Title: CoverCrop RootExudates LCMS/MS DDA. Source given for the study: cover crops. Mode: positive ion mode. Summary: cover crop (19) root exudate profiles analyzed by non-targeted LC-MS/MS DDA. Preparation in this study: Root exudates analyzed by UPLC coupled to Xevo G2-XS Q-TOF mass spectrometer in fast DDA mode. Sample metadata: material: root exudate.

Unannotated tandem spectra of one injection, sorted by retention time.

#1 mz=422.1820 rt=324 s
| m/z | rel. int. |
|---|---|
| 130.0781 | 10 |
| 148.0646 | 11 |
| 155.0226 | 10 |
| 160.0787 | 13 |
| 176.0951 | 17 |
| 180.1533 | 10 |
| 184.1318 | 21 |
| 210.1503 | 10 |
| 212.1139 | 12 |
| 229.1340 | 100 |
| 229.1468 | 14 |
| 230.1388 | 14 |
| 275.1418 | 16 |
| 322.1524 | 9 |
| 376.2074 | 14 |
| 392.2309 | 11 |
| 399.2373 | 10 |
| 404.3128 | 12 |

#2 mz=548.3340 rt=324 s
| m/z | rel. int. |
|---|---|
| 177.1015 | 39 |
| 182.1607 | 100 |
| 188.1107 | 35 |
| 200.1119 | 48 |
| 216.0435 | 38 |
| 269.7233 | 54 |
| 276.7224 | 37 |
| 297.1180 | 36 |
| 302.0854 | 40 |
| 340.2186 | 42 |
| 370.9973 | 45 |
| 387.1813 | 61 |
| 431.3240 | 46 |
| 440.8028 | 51 |
| 445.1889 | 68 |
| 461.2405 | 50 |
| 477.2768 | 53 |
| 489.2546 | 36 |

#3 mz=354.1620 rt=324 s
| m/z | rel. int. |
|---|---|
| 95.0162 | 38 |
| 95.0590 | 48 |
| 114.0943 | 35 |
| 121.1056 | 35 |
| 135.0815 | 71 |
| 151.0781 | 38 |
| 169.1035 | 71 |
| 173.0554 | 35 |
| 173.1027 | 39 |
| 199.1194 | 44 |
| 201.0648 | 52 |
| 255.8790 | 38 |
| 295.1172 | 39 |
| 309.1340 | 41 |
| 310.1765 | 57 |
| 336.2003 | 59 |
| 337.2134 | 100 |
| 348.0974 | 38 |

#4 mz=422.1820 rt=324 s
| m/z | rel. int. |
|---|---|
| 114.0933 | 24 |
| 145.0314 | 8 |
| 149.0223 | 12 |
| 157.0574 | 10 |
| 176.1047 | 9 |
| 213.1991 | 9 |
| 229.1350 | 100 |
| 230.1435 | 11 |
| 237.1158 | 8 |
| 249.1248 | 10 |
| 362.2794 | 10 |
| 363.1933 | 13 |
| 365.0330 | 9 |
| 365.1981 | 17 |
| 376.2167 | 14 |
| 387.1802 | 8 |
| 392.1846 | 11 |
| 408.1234 | 12 |

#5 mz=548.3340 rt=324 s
| m/z | rel. int. |
|---|---|
| 104.1081 | 52 |
| 114.0622 | 66 |
| 123.0897 | 52 |
| 166.1192 | 41 |
| 168.0552 | 58 |
| 258.1397 | 41 |
| 287.0937 | 50 |
| 311.0995 | 42 |
| 353.2917 | 100 |
| 363.0505 | 55 |
| 387.2980 | 55 |
| 397.2747 | 50 |
| 403.1365 | 45 |
| 484.3285 | 54 |
| 513.0309 | 43 |
| 530.2930 | 50 |
| 531.2574 | 42 |
| 540.7684 | 85 |

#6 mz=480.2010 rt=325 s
| m/z | rel. int. |
|---|---|
| 130.0659 | 2 |
| 149.0245 | 7 |
| 189.0603 | 4 |
| 207.0675 | 35 |
| 207.0781 | 6 |
| 265.1086 | 100 |
| 266.1148 | 12 |

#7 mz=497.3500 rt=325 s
| m/z | rel. int. |
|---|---|
| 114.0947 | 100 |
| 196.1682 | 12 |
| 209.1633 | 20 |
| 210.1445 | 15 |
| 227.1754 | 22 |
| 228.1655 | 15 |
| 267.1287 | 12 |
| 268.2161 | 60 |
| 268.7222 | 22 |
| 324.7533 | 14 |
| 330.1060 | 12 |
| 331.7615 | 16 |
| 333.2769 | 13 |
| 340.2705 | 22 |
| 354.0995 | 20 |
| 391.2373 | 12 |
| 422.3348 | 12 |
| 479.1430 | 15 |

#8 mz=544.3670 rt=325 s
| m/z | rel. int. |
|---|---|
| 100.1139 | 24 |
| 135.0822 | 85 |
| 135.0908 | 23 |
| 160.0851 | 44 |
| 205.1064 | 25 |
| 210.1476 | 27 |
| 212.1227 | 22 |
| 239.1257 | 27 |
| 273.1915 | 23 |
| 326.7624 | 28 |
| 339.7572 | 34 |
| 382.7019 | 21 |
| 432.2379 | 23 |
| 449.3227 | 44 |
| 481.2648 | 27 |
| 526.8376 | 23 |
| 527.1607 | 29 |
| 544.3655 | 100 |

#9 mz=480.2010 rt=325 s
| m/z | rel. int. |
|---|---|
| 80.0556 | 2 |
| 89.0601 | 4 |
| 102.0666 | 3 |
| 133.0909 | 5 |
| 149.0303 | 5 |
| 189.0537 | 4 |
| 207.0679 | 24 |
| 247.1150 | 2 |
| 265.1090 | 100 |
| 266.1059 | 2 |
| 266.1171 | 11 |
| 305.1101 | 2 |

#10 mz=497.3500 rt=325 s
| m/z | rel. int. |
|---|---|
| 114.0925 | 100 |
| 115.0952 | 11 |
| 165.1375 | 10 |
| 210.1495 | 11 |
| 212.1739 | 27 |
| 228.1646 | 10 |
| 268.2161 | 29 |
| 303.2360 | 12 |
| 322.2497 | 11 |
| 323.2013 | 11 |
| 324.7508 | 20 |
| 324.7643 | 18 |
| 325.2531 | 18 |
| 327.2895 | 11 |
| 340.7702 | 12 |
| 356.1548 | 12 |
| 359.2828 | 10 |
| 436.3285 | 14 |

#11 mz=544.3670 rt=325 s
| m/z | rel. int. |
|---|---|
| 109.1015 | 45 |
| 114.0867 | 57 |
| 118.0864 | 43 |
| 131.0781 | 68 |
| 135.0832 | 85 |
| 177.0975 | 70 |
| 207.0692 | 40 |
| 230.1209 | 100 |
| 305.1199 | 39 |
| 373.7646 | 43 |
| 387.1618 | 46 |
| 445.2934 | 46 |
| 471.1462 | 45 |
| 473.3160 | 51 |
| 482.2303 | 44 |
| 521.2333 | 68 |
| 527.2625 | 39 |
| 536.8409 | 58 |

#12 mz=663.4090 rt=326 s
| m/z | rel. int. |
|---|---|
| 89.0610 | 51 |
| 117.0535 | 36 |
| 130.0522 | 21 |
| 133.0807 | 22 |
| 133.0870 | 100 |
| 143.1125 | 24 |
| 151.0965 | 17 |
| 177.1072 | 18 |
| 177.1165 | 32 |
| 187.1350 | 26 |
| 226.0736 | 19 |
| 228.1635 | 35 |
| 231.1644 | 45 |
| 247.1258 | 17 |
| 283.1859 | 20 |
| 411.0992 | 18 |
| 513.2160 | 17 |
| 531.2220 | 23 |

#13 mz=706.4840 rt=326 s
| m/z | rel. int. |
|---|---|
| 133.0847 | 31 |
| 212.1790 | 27 |
| 454.3211 | 31 |
| 527.8723 | 51 |
| 577.9117 | 76 |
| 578.4180 | 58 |
| 584.4161 | 39 |
| 586.4362 | 34 |
| 632.7927 | 27 |
| 634.4201 | 35 |
| 634.4536 | 75 |
| 634.4784 | 53 |
| 634.4982 | 26 |
| 635.4626 | 29 |
| 697.4919 | 91 |
| 697.5289 | 41 |
| 697.9962 | 100 |
| 698.4717 | 42 |

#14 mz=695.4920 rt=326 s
| m/z | rel. int. |
|---|---|
| 341.2496 | 15 |
| 351.0978 | 14 |
| 396.8011 | 13 |
| 470.2975 | 14 |
| 510.8776 | 12 |
| 548.2548 | 11 |
| 552.7466 | 11 |
| 566.4352 | 24 |
| 566.9287 | 13 |
| 623.4718 | 23 |
| 623.9584 | 12 |
| 631.9534 | 12 |
| 686.5019 | 100 |
| 686.5344 | 13 |
| 686.9850 | 14 |
| 687.0033 | 54 |
| 687.5148 | 24 |
| 687.9948 | 12 |

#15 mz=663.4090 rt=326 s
| m/z | rel. int. |
|---|---|
| 87.0514 | 16 |
| 89.0594 | 23 |
| 133.0868 | 100 |
| 143.1086 | 19 |
| 177.1215 | 23 |
| 193.0470 | 21 |
| 231.1663 | 14 |
| 241.1197 | 19 |
| 336.2301 | 14 |
| 458.1816 | 13 |
| 461.1518 | 19 |
| 470.1685 | 17 |
| 520.8778 | 14 |
| 545.0740 | 18 |
| 574.2529 | 15 |
| 594.2777 | 15 |
| 618.2949 | 22 |
| 655.2955 | 16 |

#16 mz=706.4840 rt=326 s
| m/z | rel. int. |
|---|---|
| 163.1231 | 34 |
| 227.1768 | 33 |
| 383.1183 | 57 |
| 450.3131 | 27 |
| 484.1578 | 30 |
| 502.2675 | 36 |
| 521.3826 | 37 |
| 577.4171 | 35 |
| 577.9218 | 36 |
| 578.4175 | 29 |
| 586.4323 | 37 |
| 633.9731 | 32 |
| 634.4512 | 32 |
| 641.4460 | 64 |
| 646.3712 | 27 |
| 697.4979 | 76 |
| 698.0026 | 100 |
| 698.4888 | 65 |

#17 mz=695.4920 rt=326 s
| m/z | rel. int. |
|---|---|
| 89.0636 | 27 |
| 221.1944 | 40 |
| 248.0545 | 25 |
| 355.2397 | 27 |
| 454.3507 | 31 |
| 566.4462 | 28 |
| 566.9336 | 59 |
| 622.9764 | 43 |
| 623.4623 | 37 |
| 623.9722 | 34 |
| 629.9581 | 28 |
| 630.4642 | 28 |
| 632.4753 | 32 |
| 686.5187 | 29 |
| 686.9991 | 100 |
| 687.4990 | 71 |
| 687.5275 | 28 |
| 688.0002 | 29 |

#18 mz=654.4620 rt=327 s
| m/z | rel. int. |
|---|---|
| 145.1471 | 35 |
| 340.2621 | 43 |
| 341.2477 | 26 |
| 410.3114 | 46 |
| 440.3489 | 25 |
| 453.3459 | 38 |
| 509.4137 | 31 |
| 510.4028 | 47 |
| 522.2333 | 33 |
| 527.4203 | 63 |
| 567.5277 | 83 |
| 618.4553 | 28 |
| 619.4394 | 57 |
| 636.4542 | 63 |
| 636.4777 | 100 |
| 637.4527 | 34 |
| 637.4689 | 93 |
| 638.4697 | 90 |

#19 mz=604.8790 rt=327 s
| m/z | rel. int. |
|---|---|
| 104.1137 | 100 |
| 130.0512 | 40 |
| 181.0501 | 43 |
| 282.1946 | 63 |
| 350.2117 | 63 |
| 357.2546 | 42 |
| 372.2586 | 76 |
| 377.2154 | 43 |
| 407.4626 | 54 |
| 415.2547 | 50 |
| 424.2037 | 46 |
| 439.4498 | 41 |
| 441.3085 | 59 |
| 443.1456 | 63 |
| 452.8403 | 46 |
| 540.8576 | 60 |
| 564.9129 | 42 |
| 588.3911 | 42 |

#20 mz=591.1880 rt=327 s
| m/z | rel. int. |
|---|---|
| 130.0465 | 10 |
| 139.1366 | 11 |
| 217.0569 | 8 |
| 223.0928 | 7 |
| 230.1949 | 7 |
| 268.7211 | 8 |
| 279.1679 | 7 |
| 302.0790 | 14 |
| 322.0954 | 7 |
| 347.1706 | 9 |
| 367.1380 | 100 |
| 381.6858 | 9 |
| 408.3186 | 8 |
| 441.2456 | 7 |
| 449.1939 | 11 |
| 530.1860 | 8 |
| 556.4311 | 7 |
| 573.3301 | 10 |

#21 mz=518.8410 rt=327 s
| m/z | rel. int. |
|---|---|
| 114.0902 | 80 |
| 127.0829 | 93 |
| 157.1070 | 55 |
| 210.1460 | 79 |
| 213.0474 | 78 |
| 220.1996 | 82 |
| 279.2135 | 67 |
| 293.7473 | 76 |
| 377.2197 | 87 |
| 382.1873 | 80 |
| 391.2162 | 57 |
| 395.2679 | 61 |
| 403.1888 | 100 |
| 415.1286 | 57 |
| 420.2274 | 57 |
| 428.2043 | 62 |
| 437.3149 | 63 |
| 474.1425 | 59 |

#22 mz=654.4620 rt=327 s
| m/z | rel. int. |
|---|---|
| 283.0253 | 12 |
| 341.2339 | 16 |
| 341.2509 | 29 |
| 410.2999 | 22 |
| 414.3337 | 26 |
| 453.3405 | 30 |
| 453.3595 | 41 |
| 454.3347 | 54 |
| 510.3928 | 15 |
| 511.4017 | 16 |
| 524.3732 | 18 |
| 525.3759 | 15 |
| 527.4218 | 23 |
| 582.1866 | 13 |
| 597.4088 | 17 |
| 636.4681 | 100 |
| 637.4434 | 29 |
| 637.4877 | 24 |

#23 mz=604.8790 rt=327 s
| m/z | rel. int. |
|---|---|
| 126.0621 | 58 |
| 199.0182 | 44 |
| 221.0926 | 75 |
| 228.1671 | 49 |
| 235.1681 | 40 |
| 363.1787 | 41 |
| 389.1564 | 71 |
| 402.1543 | 52 |
| 464.3145 | 100 |
| 488.7562 | 46 |
| 517.2768 | 71 |
| 522.2916 | 42 |
| 541.3616 | 44 |
| 556.0225 | 41 |
| 565.7249 | 70 |
| 569.4938 | 41 |
| 576.2122 | 43 |
| 588.2755 | 50 |

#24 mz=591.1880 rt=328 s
| m/z | rel. int. |
|---|---|
| 127.0444 | 100 |
| 142.0859 | 59 |
| 175.1494 | 61 |
| 219.1222 | 60 |
| 236.0864 | 55 |
| 245.1336 | 60 |
| 284.0563 | 61 |
| 295.2003 | 57 |
| 341.1668 | 67 |
| 367.1272 | 86 |
| 367.1432 | 95 |
| 367.1779 | 84 |
| 424.1991 | 69 |
| 469.0854 | 55 |
| 481.2768 | 56 |
| 510.2413 | 61 |
| 545.0436 | 68 |
| 579.8801 | 55 |

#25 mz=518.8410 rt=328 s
| m/z | rel. int. |
|---|---|
| 128.0706 | 52 |
| 177.0954 | 45 |
| 207.0635 | 46 |
| 210.1540 | 53 |
| 235.1572 | 62 |
| 236.1814 | 46 |
| 238.1820 | 44 |
| 278.1590 | 79 |
| 287.1525 | 45 |
| 315.1594 | 46 |
| 318.1029 | 43 |
| 323.6693 | 100 |
| 385.2194 | 52 |
| 385.2745 | 45 |
| 398.8350 | 45 |
| 438.3174 | 45 |
| 454.3223 | 59 |
| 455.3992 | 79 |

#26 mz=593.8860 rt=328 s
| m/z | rel. int. |
|---|---|
| 114.0939 | 30 |
| 210.1559 | 17 |
| 228.1545 | 18 |
| 341.2504 | 21 |
| 392.7937 | 16 |
| 408.2857 | 86 |
| 408.7866 | 25 |
| 429.1697 | 15 |
| 464.8242 | 47 |
| 465.3195 | 28 |
| 465.3414 | 17 |
| 521.3716 | 100 |
| 521.8633 | 25 |
| 522.3892 | 19 |
| 528.3710 | 23 |
| 529.8794 | 21 |
| 584.9033 | 17 |
| 585.3974 | 32 |

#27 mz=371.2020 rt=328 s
| m/z | rel. int. |
|---|---|
| 97.0662 | 16 |
| 144.0797 | 16 |
| 146.0656 | 47 |
| 184.1737 | 41 |
| 188.0666 | 25 |
| 188.0741 | 100 |
| 189.0842 | 20 |
| 196.1672 | 15 |
| 207.1287 | 26 |
| 224.1694 | 52 |
| 224.1826 | 19 |
| 242.1845 | 35 |
| 325.2355 | 38 |
| 325.2507 | 17 |
| 326.1100 | 19 |
| 353.2243 | 41 |
| 354.2021 | 18 |
| 371.2027 | 27 |

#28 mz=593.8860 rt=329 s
| m/z | rel. int. |
|---|---|
| 114.0937 | 39 |
| 210.1556 | 38 |
| 228.1616 | 30 |
| 245.1830 | 25 |
| 341.2534 | 27 |
| 342.7437 | 43 |
| 351.7391 | 27 |
| 352.2438 | 33 |
| 408.2853 | 34 |
| 455.8164 | 36 |
| 456.3326 | 36 |
| 464.8231 | 36 |
| 465.3243 | 35 |
| 521.3560 | 39 |
| 521.3750 | 100 |
| 521.8749 | 60 |
| 527.8945 | 63 |
| 584.9039 | 29 |

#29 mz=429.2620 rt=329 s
| m/z | rel. int. |
|---|---|
| 100.1151 | 7 |
| 128.0720 | 11 |
| 138.1313 | 8 |
| 157.0991 | 6 |
| 166.1224 | 22 |
| 182.1546 | 22 |
| 210.1504 | 100 |
| 211.1470 | 10 |
| 211.1567 | 10 |
| 227.1762 | 11 |
| 228.1727 | 6 |
| 249.1840 | 12 |
| 266.2122 | 76 |
| 267.2201 | 25 |
| 284.2199 | 9 |
| 301.2486 | 12 |
| 372.0959 | 7 |
| 412.1230 | 7 |

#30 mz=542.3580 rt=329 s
| m/z | rel. int. |
|---|---|
| 114.0889 | 64 |
| 114.0977 | 49 |
| 115.0984 | 8 |
| 227.1772 | 17 |
| 228.1633 | 100 |
| 229.1638 | 11 |
| 229.1738 | 8 |
| 245.1878 | 6 |
| 279.2115 | 15 |
| 297.2195 | 12 |
| 347.0676 | 8 |
| 392.2884 | 7 |
| 410.3017 | 11 |
| 411.2781 | 7 |
| 411.2918 | 20 |
| 435.8144 | 7 |
| 524.3694 | 10 |
| 534.2522 | 7 |

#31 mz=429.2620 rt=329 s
| m/z | rel. int. |
|---|---|
| 100.1104 | 15 |
| 121.1010 | 7 |
| 138.1260 | 6 |
| 166.1161 | 15 |
| 166.1276 | 18 |
| 167.1314 | 6 |
| 182.1573 | 19 |
| 209.1708 | 11 |
| 210.1507 | 100 |
| 211.1514 | 13 |
| 211.1645 | 15 |
| 227.1777 | 12 |
| 228.1680 | 8 |
| 266.2140 | 74 |
| 283.2429 | 6 |
| 284.2170 | 10 |
| 301.2518 | 8 |
| 393.2697 | 8 |

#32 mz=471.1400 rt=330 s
| m/z | rel. int. |
|---|---|
| 114.0918 | 60 |
| 117.0917 | 47 |
| 147.0457 | 48 |
| 155.1268 | 76 |
| 165.0907 | 48 |
| 168.1408 | 60 |
| 269.1707 | 57 |
| 277.0659 | 100 |
| 282.2626 | 45 |
| 286.1957 | 57 |
| 293.2116 | 63 |
| 315.1357 | 64 |
| 337.2227 | 57 |
| 337.2435 | 77 |
| 342.2440 | 49 |
| 358.2732 | 58 |
| 414.2870 | 68 |
| 440.3768 | 58 |

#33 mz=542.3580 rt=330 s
| m/z | rel. int. |
|---|---|
| 100.1187 | 6 |
| 114.0921 | 100 |
| 201.1100 | 7 |
| 210.1485 | 10 |
| 227.1727 | 8 |
| 228.1588 | 35 |
| 228.1674 | 16 |
| 228.1780 | 8 |
| 229.1602 | 9 |
| 235.1851 | 8 |
| 245.1874 | 12 |
| 382.1840 | 7 |
| 411.2749 | 7 |
| 411.2950 | 9 |
| 412.2885 | 7 |
| 519.3739 | 8 |
| 524.3729 | 14 |
| 525.3816 | 9 |

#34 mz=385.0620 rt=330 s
| m/z | rel. int. |
|---|---|
| 83.0925 | 13 |
| 100.1215 | 16 |
| 112.1130 | 17 |
| 114.0912 | 100 |
| 114.0966 | 32 |
| 115.0961 | 12 |
| 135.0808 | 10 |
| 182.1562 | 17 |
| 183.0928 | 13 |
| 196.1714 | 15 |
| 209.1697 | 25 |
| 211.1535 | 18 |
| 218.0785 | 10 |
| 225.1679 | 11 |
| 258.1487 | 14 |
| 265.0940 | 12 |
| 286.0807 | 12 |
| 307.1205 | 10 |

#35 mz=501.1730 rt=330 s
| m/z | rel. int. |
|---|---|
| 114.0860 | 20 |
| 114.1002 | 36 |
| 133.0848 | 25 |
| 209.1682 | 35 |
| 210.1498 | 14 |
| 213.1977 | 24 |
| 228.1643 | 28 |
| 310.2729 | 19 |
| 323.2519 | 14 |
| 324.7583 | 29 |
| 333.2697 | 22 |
| 341.2468 | 19 |
| 435.3299 | 20 |
| 446.3463 | 14 |
| 446.8654 | 17 |
| 453.3505 | 13 |
| 457.2075 | 100 |
| 458.2039 | 35 |

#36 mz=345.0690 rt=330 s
| m/z | rel. int. |
|---|---|
| 146.0961 | 6 |
| 156.9471 | 7 |
| 157.0967 | 11 |
| 163.0796 | 7 |
| 188.1136 | 8 |
| 243.0667 | 10 |
| 246.1950 | 7 |
| 257.0862 | 50 |
| 258.0948 | 15 |
| 269.0887 | 7 |
| 271.0607 | 100 |
| 285.0855 | 10 |
| 286.0873 | 12 |
| 298.0534 | 12 |
| 301.1121 | 31 |
| 305.1342 | 15 |
| 313.0701 | 24 |
| 313.0851 | 13 |

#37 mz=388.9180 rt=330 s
| m/z | rel. int. |
|---|---|
| 111.0444 | 55 |
| 114.0905 | 100 |
| 128.0775 | 50 |
| 135.1069 | 33 |
| 148.1228 | 45 |
| 149.0352 | 50 |
| 155.1092 | 41 |
| 155.1362 | 43 |
| 160.0797 | 33 |
| 182.1551 | 36 |
| 210.1509 | 48 |
| 225.1793 | 29 |
| 227.1752 | 42 |
| 269.7355 | 29 |
| 277.0986 | 30 |
| 317.2022 | 40 |
| 331.2134 | 51 |
| 375.2288 | 29 |

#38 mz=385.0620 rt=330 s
| m/z | rel. int. |
|---|---|
| 100.1159 | 30 |
| 112.1139 | 37 |
| 114.0918 | 100 |
| 115.0863 | 10 |
| 115.0974 | 32 |
| 120.0121 | 10 |
| 126.0980 | 13 |
| 171.0454 | 10 |
| 187.0385 | 16 |
| 197.1666 | 11 |
| 206.1301 | 15 |
| 215.1497 | 22 |
| 217.1874 | 14 |
| 228.1592 | 10 |
| 229.1710 | 11 |
| 244.1085 | 16 |
| 276.0823 | 40 |
| 301.1940 | 9 |

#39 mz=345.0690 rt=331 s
| m/z | rel. int. |
|---|---|
| 83.0919 | 23 |
| 137.0254 | 15 |
| 183.0662 | 14 |
| 218.0592 | 22 |
| 240.0885 | 12 |
| 257.0796 | 21 |
| 270.0515 | 18 |
| 271.0611 | 100 |
| 271.0844 | 19 |
| 271.9008 | 14 |
| 285.0746 | 40 |
| 286.0859 | 18 |
| 287.1616 | 14 |
| 301.1039 | 18 |
| 304.2022 | 21 |
| 313.0675 | 16 |
| 313.0825 | 42 |
| 328.2307 | 15 |

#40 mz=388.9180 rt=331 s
| m/z | rel. int. |
|---|---|
| 98.1032 | 52 |
| 107.0544 | 60 |
| 114.0946 | 55 |
| 141.1122 | 44 |
| 148.1240 | 47 |
| 160.0534 | 51 |
| 186.0990 | 43 |
| 188.0756 | 45 |
| 207.0742 | 73 |
| 208.1735 | 46 |
| 210.1518 | 97 |
| 219.1131 | 69 |
| 244.1155 | 49 |
| 262.1590 | 75 |
| 271.1962 | 75 |
| 317.1990 | 51 |
| 326.2879 | 68 |
| 331.2160 | 100 |

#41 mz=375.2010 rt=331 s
| m/z | rel. int. |
|---|---|
| 93.0725 | 9 |
| 114.0918 | 9 |
| 149.0242 | 100 |
| 161.0698 | 11 |
| 166.1330 | 10 |
| 189.0532 | 25 |
| 189.0689 | 9 |
| 190.1662 | 9 |
| 191.0712 | 9 |
| 191.1054 | 9 |
| 207.0592 | 13 |
| 207.0728 | 12 |
| 275.1264 | 11 |
| 302.0697 | 10 |
| 316.1421 | 11 |
| 318.0970 | 51 |
| 345.1131 | 20 |
| 367.1941 | 10 |

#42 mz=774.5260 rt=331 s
| m/z | rel. int. |
|---|---|
| 160.0864 | 1 |
| 299.0664 | 1 |
| 410.3071 | 1 |
| 513.2140 | 1 |
| 545.8170 | 1 |
| 714.3705 | 1 |
| 757.3448 | 1 |
| 774.5322 | 100 |

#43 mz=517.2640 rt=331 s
| m/z | rel. int. |
|---|---|
| 89.0630 | 45 |
| 128.0911 | 66 |
| 207.0703 | 55 |
| 210.1473 | 95 |
| 215.0845 | 44 |
| 219.0800 | 52 |
| 266.1505 | 48 |
| 289.0660 | 58 |
| 295.0933 | 44 |
| 297.1411 | 100 |
| 355.2620 | 45 |
| 358.1022 | 50 |
| 394.2719 | 70 |
| 397.8105 | 48 |
| 453.3029 | 69 |
| 454.3272 | 49 |
| 476.2691 | 51 |
| 499.2870 | 49 |

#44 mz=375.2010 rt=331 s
| m/z | rel. int. |
|---|---|
| 114.0908 | 15 |
| 114.1349 | 4 |
| 140.0824 | 5 |
| 149.0260 | 100 |
| 189.0573 | 25 |
| 195.0724 | 5 |
| 197.1853 | 5 |
| 207.0617 | 14 |
| 207.0718 | 7 |
| 260.0547 | 7 |
| 260.1686 | 4 |
| 273.1431 | 4 |
| 276.0901 | 5 |
| 298.0956 | 5 |
| 317.1404 | 5 |
| 318.0972 | 37 |
| 333.2003 | 4 |
| 358.2346 | 5 |

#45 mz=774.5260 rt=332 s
| m/z | rel. int. |
|---|---|
| 549.7821 | 1 |
| 550.8384 | 1 |
| 615.4864 | 1 |
| 774.5290 | 100 |

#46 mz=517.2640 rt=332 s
| m/z | rel. int. |
|---|---|
| 103.0474 | 100 |
| 114.0922 | 72 |
| 167.0706 | 53 |
| 177.1234 | 43 |
| 213.1570 | 47 |
| 235.1220 | 48 |
| 269.0753 | 72 |
| 275.1167 | 51 |
| 304.1698 | 51 |
| 340.3167 | 49 |
| 347.1856 | 70 |
| 354.2419 | 45 |
| 355.2415 | 43 |
| 409.7685 | 66 |
| 415.3046 | 51 |
| 436.6555 | 44 |
| 472.1352 | 45 |
| 510.3875 | 51 |

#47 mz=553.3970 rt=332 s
| m/z | rel. int. |
|---|---|
| 100.1119 | 33 |
| 114.0913 | 89 |
| 114.1003 | 33 |
| 224.1579 | 41 |
| 227.1750 | 74 |
| 228.1654 | 76 |
| 268.7178 | 33 |
| 276.7237 | 33 |
| 322.2509 | 33 |
| 324.7561 | 38 |
| 333.2745 | 36 |
| 341.2457 | 64 |
| 342.2613 | 37 |
| 424.8372 | 41 |
| 425.3353 | 54 |
| 431.8253 | 40 |
| 481.3772 | 100 |
| 553.3965 | 83 |

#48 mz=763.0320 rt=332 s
| m/z | rel. int. |
|---|---|
| 352.2221 | 4 |
| 363.2029 | 4 |
| 476.3166 | 3 |
| 518.4991 | 4 |
| 525.6093 | 4 |
| 559.2790 | 5 |
| 597.8677 | 6 |
| 634.9613 | 4 |
| 642.4642 | 3 |
| 642.9671 | 5 |
| 691.0087 | 3 |
| 691.4950 | 4 |
| 699.0061 | 3 |
| 733.5112 | 5 |
| 754.0437 | 4 |
| 754.5294 | 8 |
| 755.0229 | 3 |
| 763.0253 | 100 |

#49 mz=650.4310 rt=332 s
| m/z | rel. int. |
|---|---|
| 408.7982 | 34 |
| 464.8202 | 19 |
| 521.3571 | 28 |
| 521.3757 | 50 |
| 521.8749 | 19 |
| 522.3790 | 15 |
| 528.3617 | 33 |
| 571.4149 | 14 |
| 577.9143 | 86 |
| 578.4175 | 100 |
| 578.9161 | 29 |
| 584.4278 | 14 |
| 589.2579 | 18 |
| 618.3040 | 23 |
| 641.4456 | 72 |
| 641.9297 | 23 |
| 641.9585 | 47 |
| 642.4473 | 41 |

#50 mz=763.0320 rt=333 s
| m/z | rel. int. |
|---|---|
| 570.4456 | 2 |
| 626.4495 | 2 |
| 634.4492 | 2 |
| 634.9932 | 2 |
| 642.9692 | 2 |
| 680.5098 | 2 |
| 685.3846 | 2 |
| 690.9912 | 3 |
| 691.5148 | 2 |
| 698.0087 | 2 |
| 720.3171 | 2 |
| 740.8739 | 2 |
| 754.0403 | 6 |
| 754.5236 | 6 |
| 755.0368 | 4 |
| 755.0715 | 3 |
| 756.0200 | 3 |
| 763.0388 | 100 |

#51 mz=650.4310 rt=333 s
| m/z | rel. int. |
|---|---|
| 228.1696 | 17 |
| 341.2608 | 11 |
| 464.8182 | 21 |
| 465.3319 | 12 |
| 521.3654 | 39 |
| 521.3829 | 17 |
| 528.8824 | 17 |
| 577.9045 | 38 |
| 577.9270 | 26 |
| 578.4145 | 64 |
| 585.3964 | 15 |
| 586.4276 | 10 |
| 586.9226 | 20 |
| 610.1563 | 11 |
| 641.4395 | 29 |
| 641.9487 | 47 |
| 642.4456 | 20 |
| 650.4363 | 100 |

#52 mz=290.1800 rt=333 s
| m/z | rel. int. |
|---|---|
| 107.0846 | 10 |
| 123.1177 | 13 |
| 132.0823 | 10 |
| 148.1133 | 17 |
| 149.0935 | 17 |
| 152.0987 | 10 |
| 161.0904 | 8 |
| 161.0975 | 12 |
| 173.1011 | 31 |
| 175.1110 | 20 |
| 175.1289 | 8 |
| 189.1316 | 9 |
| 190.1266 | 100 |
| 191.1323 | 12 |
| 208.1328 | 45 |
| 208.1464 | 8 |
| 209.1333 | 14 |
| 272.2053 | 61 |

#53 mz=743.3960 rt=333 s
| m/z | rel. int. |
|---|---|
| 160.0777 | 2 |
| 231.1703 | 2 |
| 324.2208 | 3 |
| 385.1936 | 1 |
| 401.3097 | 2 |
| 441.3080 | 4 |
| 442.3137 | 5 |
| 442.3337 | 1 |
| 514.5668 | 5 |
| 552.6828 | 1 |
| 604.3043 | 2 |
| 625.3730 | 2 |
| 626.3668 | 2 |
| 626.3879 | 3 |
| 669.2040 | 2 |
| 725.3705 | 2 |
| 737.8422 | 1 |
| 743.4034 | 100 |

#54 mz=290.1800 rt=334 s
| m/z | rel. int. |
|---|---|
| 107.0850 | 9 |
| 123.0842 | 7 |
| 123.0900 | 8 |
| 123.1205 | 16 |
| 135.0827 | 7 |
| 148.1110 | 19 |
| 149.0922 | 8 |
| 149.1012 | 12 |
| 161.1014 | 7 |
| 173.0914 | 7 |
| 175.1030 | 15 |
| 190.1263 | 58 |
| 191.1063 | 11 |
| 208.1339 | 82 |
| 209.1332 | 10 |
| 218.1153 | 7 |
| 272.2045 | 100 |
| 273.2011 | 21 |

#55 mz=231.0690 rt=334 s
| m/z | rel. int. |
|---|---|
| 80.0164 | 53 |
| 110.1013 | 32 |
| 116.0947 | 30 |
| 128.0486 | 25 |
| 131.0987 | 38 |
| 145.1021 | 42 |
| 146.0969 | 23 |
| 147.9857 | 27 |
| 148.9846 | 23 |
| 166.0817 | 26 |
| 167.0900 | 38 |
| 170.1083 | 39 |
| 176.0512 | 27 |
| 190.0638 | 25 |
| 190.0735 | 100 |
| 204.0846 | 60 |
| 216.0766 | 52 |
| 217.1085 | 70 |

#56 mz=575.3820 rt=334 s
| m/z | rel. int. |
|---|---|
| 114.0955 | 63 |
| 115.1107 | 56 |
| 116.0740 | 51 |
| 133.1076 | 51 |
| 160.0741 | 55 |
| 237.0911 | 55 |
| 265.1104 | 58 |
| 266.1118 | 86 |
| 269.0967 | 55 |
| 294.1813 | 55 |
| 314.2856 | 63 |
| 327.1279 | 63 |
| 334.9260 | 52 |
| 342.1442 | 54 |
| 367.0747 | 100 |
| 371.7681 | 83 |
| 464.2318 | 56 |
| 489.8246 | 57 |

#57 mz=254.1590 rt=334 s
| m/z | rel. int. |
|---|---|
| 55.0545 | 2 |
| 93.0783 | 3 |
| 105.0674 | 3 |
| 109.0380 | 4 |
| 113.0554 | 2 |
| 118.0650 | 3 |
| 146.0939 | 2 |
| 146.1026 | 6 |
| 157.0481 | 4 |
| 157.0876 | 6 |
| 159.0407 | 3 |
| 172.1128 | 100 |
| 173.1061 | 5 |
| 173.1153 | 14 |
| 173.1245 | 7 |
| 196.1347 | 2 |
| 232.0128 | 2 |
| 236.1681 | 9 |

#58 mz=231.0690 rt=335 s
| m/z | rel. int. |
|---|---|
| 115.0519 | 35 |
| 115.0581 | 42 |
| 117.0699 | 56 |
| 118.0729 | 30 |
| 129.0734 | 56 |
| 143.0864 | 75 |
| 149.0414 | 73 |
| 149.1119 | 28 |
| 150.1251 | 27 |
| 159.1100 | 80 |
| 172.0901 | 36 |
| 173.1083 | 30 |
| 174.0640 | 40 |
| 175.1366 | 41 |
| 200.1547 | 54 |
| 201.1421 | 26 |
| 217.0711 | 100 |
| 217.0924 | 58 |

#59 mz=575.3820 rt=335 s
| m/z | rel. int. |
|---|---|
| 84.0495 | 53 |
| 160.0815 | 41 |
| 168.1151 | 81 |
| 210.1568 | 49 |
| 228.1617 | 45 |
| 275.1283 | 45 |
| 354.2017 | 42 |
| 358.1895 | 100 |
| 383.7687 | 45 |
| 429.2448 | 44 |
| 436.3217 | 43 |
| 451.1180 | 49 |
| 456.6631 | 43 |
| 467.8571 | 55 |
| 475.2913 | 87 |
| 488.1375 | 43 |
| 529.0723 | 46 |
| 557.1824 | 52 |

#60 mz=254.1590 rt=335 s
| m/z | rel. int. |
|---|---|
| 80.0637 | 4 |
| 83.0917 | 4 |
| 101.1185 | 4 |
| 105.0681 | 5 |
| 123.0588 | 4 |
| 137.0967 | 3 |
| 156.0627 | 4 |
| 156.1031 | 4 |
| 157.0845 | 6 |
| 157.0934 | 5 |
| 170.0928 | 4 |
| 172.1141 | 100 |
| 173.1092 | 23 |
| 173.1183 | 12 |
| 174.0503 | 4 |
| 183.0672 | 4 |
| 189.0242 | 4 |
| 225.1466 | 4 |
